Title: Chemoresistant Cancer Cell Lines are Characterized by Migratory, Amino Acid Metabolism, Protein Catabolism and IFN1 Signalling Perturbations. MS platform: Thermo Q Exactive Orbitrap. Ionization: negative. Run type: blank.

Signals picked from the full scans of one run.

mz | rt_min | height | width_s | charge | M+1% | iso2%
320.7615 | 0.07 | 1.2e5 | 12 | - | - | -
305.7900 | 0.09 | 1.1e5 | 5 | - | - | -
562.5643 | 0.12 | 1.2e5 | 5 | - | - | -
161.0451 | 0.13 | 1.4e5 | 4 | - | - | -
212.7895 | 0.15 | 1.3e5 | 6 | - | - | -
321.7573 | 0.18 | 1.1e5 | 7 | - | - | -
296.7977 | 0.19 | 2.8e5 | 11 | - | - | -
474.5919 | 0.22 | 1.6e5 | 38 | - | - | -
318.6894 | 0.22 | 1.6e5 | 12 | - | - | -
212.8236 | 0.24 | 1.3e5 | 6 | - | - | -
294.7922 | 0.25 | 1.8e5 | 13 | - | - | -
453.3339 | 0.25 | 1.8e5 | 12 | - | - | -
105.9320 | 0.25 | 1.6e5 | 13 | - | - | -
454.6640 | 0.25 | 1.5e5 | 10 | - | - | -
483.6263 | 0.25 | 1.5e5 | 7 | - | - | -
391.6887 | 0.25 | 1.4e5 | 21 | - | - | -
116.8937 | 0.25 | 1.4e5 | 8 | - | - | -
284.8038 | 0.25 | 1.4e5 | 19 | - | - | -
549.2706 | 0.27 | 1.5e5 | 18 | - | - | -
221.1543 | 0.27 | 1.5e5 | 10 | - | - | -
225.1720 | 0.27 | 1.3e5 | 19 | - | - | -
456.6610 | 0.27 | 1.2e5 | 9 | - | - | -
477.6610 | 0.28 | 1.5e5 | 5 | - | - | -
113.0242 | 0.28 | 1.5e5 | 27 | - | - | -
232.8247 | 0.30 | 1.3e5 | 9 | - | - | -
205.8163 | 0.31 | 2.3e5 | 8 | - | - | -
471.6343 | 0.31 | 1.9e5 | 19 | - | - | -
187.8747 | 0.31 | 1.5e5 | 29 | - | - | -
122.9673 | 0.33 | 1.5e5 | 39 | - | - | -
289.7956 | 0.33 | 1.5e5 | 18 | - | - | -
562.5641 | 0.33 | 1.1e5 | 11 | - | - | -
585.5219 | 0.34 | 2.3e5 | 46 | - | - | -
378.7285 | 0.34 | 1.8e5 | 12 | - | - | -
116.9300 | 0.34 | 1.1e5 | 8 | - | - | -
428.5597 | 0.36 | 2.0e5 | 48 | - | - | -
116.8940 | 0.36 | 1.5e5 | 7 | - | - | -
212.7895 | 0.36 | 1.3e5 | 7 | - | - | -
161.0450 | 0.37 | 1.3e5 | 6 | - | - | -
205.7975 | 0.39 | 1.7e5 | 6 | - | - | -
253.2169 | 0.39 | 1.2e5 | 5 | - | - | -
